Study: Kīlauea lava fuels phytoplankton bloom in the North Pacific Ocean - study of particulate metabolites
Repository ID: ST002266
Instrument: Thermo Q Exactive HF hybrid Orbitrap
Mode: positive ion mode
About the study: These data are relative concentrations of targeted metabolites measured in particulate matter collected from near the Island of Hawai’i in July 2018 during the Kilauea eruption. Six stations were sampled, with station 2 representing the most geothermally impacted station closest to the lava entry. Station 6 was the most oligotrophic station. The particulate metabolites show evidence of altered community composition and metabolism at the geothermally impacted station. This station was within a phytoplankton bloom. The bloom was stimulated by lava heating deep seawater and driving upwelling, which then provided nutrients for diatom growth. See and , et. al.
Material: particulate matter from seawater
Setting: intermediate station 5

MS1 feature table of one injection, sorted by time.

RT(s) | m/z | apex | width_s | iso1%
43 | 232.9078 | 5.6e5 | 3 | -
43 | 416.7940 | 3.3e5 | 2 | -
43 | 245.0784 | 3.2e5 | 5 | -
43 | 250.0508 | 3.1e5 | 6 | -
43 | 148.0606 | 5.0e5 | 2 | -
43 | 271.9187 | 4.8e5 | 4 | -
43 | 313.0504 | 4.4e5 | 3 | -
43 | 348.8066 | 4.1e5 | 5 | -
43 | 288.8508 | 3.4e5 | 6 | -
44 | 142.0517 | 7.4e5 | 12 | -
44 | 176.0917 | 6.6e5 | 3 | -
44 | 116.0709 | 6.2e5 | 2 | -
44 | 654.5602 | 3.7e5 | 2 | -
44 | 273.9160 | 3.5e5 | 4 | -
44 | 116.1073 | 2.7e5 | 7 | -
44 | 291.0685 | 7.3e5 | 3 | -
44 | 664.5283 | 4.9e5 | 3 | -
44 | 366.7217 | 4.4e5 | 6 | -
44 | 148.0968 | 4.3e5 | 7 | -
44 | 666.5251 | 4.3e5 | 3 | -
44 | 552.6054 | 4.1e5 | 3 | -
44 | 472.6523 | 3.7e5 | 5 | -
44 | 231.8747 | 3.4e5 | 8 | -
44 | 662.5313 | 3.0e5 | 3 | -
44 | 291.7884 | 2.3e5 | 6 | -
44 | 145.0608 | 6.9e5 | 2 | -
44 | 644.5312 | 4.6e5 | 3 | -
44 | 514.6693 | 4.1e5 | 7 | -
44 | 190.8481 | 4.0e5 | 7 | -
44 | 396.7365 | 4.0e5 | 5 | -
44 | 321.8458 | 4.0e5 | 4 | -
44 | 464.6640 | 3.7e5 | 4 | -
44 | 398.7337 | 3.5e5 | 4 | -
44 | 250.8397 | 3.0e5 | 5 | -
44 | 238.8205 | 2.9e5 | 4 | -
44 | 544.5907 | 2.9e5 | 4 | -
44 | 391.7187 | 2.8e5 | 2 | -
44 | 572.6281 | 2.4e5 | 6 | -
44 | 302.9166 | 2.3e5 | 5 | -
45 | 338.7964 | 8.6e5 | 8 | -
45 | 189.1233 | 8.0e5 | 3 | -
45 | 278.9008 | 6.9e5 | 10 | -
45 | 333.1291 | 6.7e5 | 3 | -
45 | 267.0951 | 6.4e5 | 3 | -
45 | 456.7107 | 5.8e5 | 7 | -
45 | 336.8594 | 5.8e5 | 9 | -
45 | 174.1124 | 5.2e5 | 3 | -
45 | 702.4896 | 4.5e5 | 3 | -
45 | 306.7656 | 4.4e5 | 6 | -
45 | 310.7598 | 4.2e5 | 6 | -
45 | 119.0835 | 4.2e5 | 2 | -
45 | 454.7137 | 4.2e5 | 6 | -
45 | 458.7076 | 4.1e5 | 7 | -
45 | 424.6799 | 3.9e5 | 5 | -
45 | 231.9708 | 3.9e5 | 6 | -
45 | 368.7188 | 3.8e5 | 6 | -
45 | 178.8647 | 3.8e5 | 6 | -
45 | 400.7491 | 3.8e5 | 7 | -
45 | 219.8914 | 3.7e5 | 6 | -
45 | 542.5936 | 3.7e5 | 4 | -
45 | 484.6354 | 3.4e5 | 4 | -
45 | 516.6661 | 3.3e5 | 5 | -
45 | 506.6276 | 3.3e5 | 2 | -
45 | 514.6508 | 3.3e5 | 4 | -
45 | 346.8882 | 3.2e5 | 9 | -
45 | 356.7348 | 3.2e5 | 4 | -
45 | 444.7452 | 3.1e5 | 7 | -
45 | 482.6386 | 3.1e5 | 5 | -
45 | 414.6935 | 3.0e5 | 5 | -
45 | 293.7856 | 3.0e5 | 5 | -
45 | 351.7443 | 3.0e5 | 5 | -
45 | 247.9484 | 2.8e5 | 9 | -
45 | 522.6228 | 2.7e5 | 4 | -
45 | 304.9137 | 2.7e5 | 5 | -
45 | 502.7040 | 2.4e5 | 6 | -
45 | 306.8256 | 2.0e5 | 4 | -
45 | 340.7934 | 8.8e5 | 8 | -
45 | 224.8761 | 8.3e5 | 10 | -
45 | 398.7521 | 6.6e5 | 7 | -
45 | 584.5754 | 6.5e5 | 5 | -
45 | 396.7551 | 5.9e5 | 7 | -
45 | 191.0736 | 5.5e5 | 3 | -
45 | 174.0873 | 5.5e5 | 3 | -
45 | 394.8182 | 5.1e5 | 7 | -
45 | 180.8944 | 4.8e5 | 10 | -
45 | 173.9161 | 4.5e5 | 8 | -
45 | 252.8368 | 4.4e5 | 6 | -
45 | 166.9163 | 4.2e5 | 10 | -
45 | 139.1427 | 4.2e5 | 2 | -
45 | 530.6111 | 4.1e5 | 4 | -
45 | 700.4927 | 4.0e5 | 3 | -
45 | 642.5341 | 3.9e5 | 4 | -
45 | 223.0634 | 3.9e5 | 5 | -
45 | 426.6771 | 3.8e5 | 6 | -
45 | 338.8567 | 3.8e5 | 7 | -
45 | 233.8717 | 3.7e5 | 8 | -
45 | 192.8453 | 3.7e5 | 7 | -
45 | 704.4869 | 3.6e5 | 3 | -
45 | 252.8008 | 3.6e5 | 7 | -
45 | 326.8306 | 3.5e5 | 8 | -
45 | 294.8850 | 3.3e5 | 6 | -
45 | 574.6248 | 3.3e5 | 4 | -
45 | 342.7904 | 3.3e5 | 7 | -
45 | 369.1269 | 3.2e5 | 1 | -
45 | 279.9008 | 2.9e5 | 6 | -
45 | 196.0038 | 2.8e5 | 2 | -
45 | 588.5693 | 2.6e5 | 5 | -
45 | 646.5281 | 2.6e5 | 4 | -
45 | 254.8338 | 2.4e5 | 5 | -
45 | 175.9131 | 2.3e5 | 9 | -
45 | 600.5521 | 2.3e5 | 4 | -
45 | 238.8530 | 2.2e5 | 7 | -
45 | 152.0325 | 2.2e5 | 8 | -
45 | 486.6323 | 2.2e5 | 5 | -
45 | 175.1077 | 7.8e5 | 4 | -
45 | 101.0256 | 5.2e5 | 20 | -
45 | 586.5724 | 4.8e5 | 5 | -
45 | 185.0921 | 3.2e5 | 2 | -
45 | 582.5785 | 3.1e5 | 5 | -
45 | 158.0812 | 3.0e5 | 3 | -
45 | 188.1280 | 2.7e5 | 3 | -
45 | 330.7464 | 2.4e5 | 6 | -
45 | 193.0626 | 2.4e5 | 4 | -
45 | 319.8487 | 2.3e5 | 4 | -
45 | 124.0871 | 2.3e5 | 6 | -
45 | 170.0466 | 2.2e5 | 2 | -
46 | 215.0161 | 8.6e5 | 1 | -
46 | 270.9643 | 4.4e5 | 9 | -
46 | 236.9981 | 4.0e5 | 1 | -
46 | 396.8152 | 3.6e5 | 7 | -
46 | 442.7481 | 2.8e5 | 6 | -
46 | 156.1019 | 2.5e5 | 3 | -
46 | 328.7492 | 2.5e5 | 5 | -
46 | 313.8141 | 2.2e5 | 5 | -
46 | 196.8753 | 2.0e5 | 7 | -
46 | 428.6741 | 2.0e5 | 4 | -
46 | 446.6634 | 1.7e5 | 3 | -
46 | 348.0704 | 8.7e5 | 2 | -
46 | 348.0198 | 7.9e5 | 1 | -
46 | 102.0223 | 7.4e5 | 21 | -
46 | 260.9356 | 4.7e5 | 8 | -
46 | 273.0944 | 3.8e5 | 2 | -
46 | 248.9525 | 2.9e5 | 7 | -
46 | 311.8170 | 2.9e5 | 5 | -
46 | 384.7893 | 2.7e5 | 7 | -
46 | 446.7422 | 2.4e5 | 7 | -
46 | 185.1148 | 2.2e5 | 12 | -
46 | 233.9681 | 2.1e5 | 5 | -
46 | 456.6918 | 1.8e5 | 2 | -
46 | 118.0352 | 8.5e5 | 22 | -
46 | 291.1049 | 7.1e5 | 3 | -
46 | 370.0523 | 6.9e5 | 2 | -
46 | 207.0686 | 6.8e5 | 2 | -
46 | 118.1228 | 6.5e5 | 2 | -
46 | 167.0736 | 5.9e5 | 2 | -
46 | 454.9781 | 4.7e5 | 1 | -
46 | 392.0342 | 4.6e5 | 2 | -
46 | 229.0426 | 3.9e5 | 2 | -
46 | 124.0372 | 3.7e5 | 11 | -
46 | 182.0672 | 3.5e5 | 5 | -
46 | 122.5473 | 3.3e5 | 8 | -
46 | 364.7247 | 2.3e5 | 5 | -
46 | 127.0732 | 2.2e5 | 2 | -
46 | 337.8234 | 2.1e5 | 2 | -
46 | 163.0116 | 2.0e5 | 6 | -
46 | 145.1083 | 4.0e5 | 2 | -
46 | 262.9327 | 3.3e5 | 8 | -
46 | 111.0920 | 2.4e5 | 5 | -
46 | 142.0097 | 1.8e5 | 4 | -
46 | 162.0148 | 1.8e5 | 3 | -
46 | 237.9195 | 1.7e5 | 9 | -
46 | 185.0308 | 1.6e5 | 4 | -
46 | 198.0105 | 1.5e5 | 6 | -
47 | 148.0426 | 3.8e5 | 5 | -
47 | 154.0361 | 2.1e5 | 9 | -
47 | 183.0364 | 2.6e5 | 7 | -
47 | 328.8277 | 2.3e5 | 8 | -
47 | 141.0658 | 8.2e5 | 4 | -
47 | 102.0918 | 6.3e5 | 31 | -
47 | 386.7863 | 3.3e5 | 7 | -
47 | 369.0506 | 2.8e5 | 3 | -
47 | 391.0324 | 2.6e5 | 3 | -
47 | 202.9594 | 1.7e5 | 6 | -
47 | 269.8725 | 1.4e5 | 5 | -
47 | 404.6824 | 1.4e5 | 3 | -
48 | 94.0059 | 2.0e5 | 11 | -
48 | 139.0520 | 1.7e5 | 2 | -
48 | 111.0808 | 1.4e5 | 30 | -
48 | 504.7010 | 1.4e5 | 4 | -
48 | 562.6599 | 1.4e5 | 3 | -
48 | 186.1125 | 8.3e5 | 6 | -
48 | 130.0500 | 6.4e5 | 2 | -
48 | 96.0448 | 2.2e5 | 2 | -
48 | 195.0764 | 1.5e5 | 2 | -
48 | 296.8117 | 1.5e5 | 4 | -
48 | 560.6628 | 1.4e5 | 2 | -
48 | 373.0983 | 4.7e5 | 2 | -
48 | 174.0137 | 2.3e5 | 1 | -
48 | 284.8318 | 1.7e5 | 6 | -
48 | 369.1270 | 1.5e5 | 2 | -
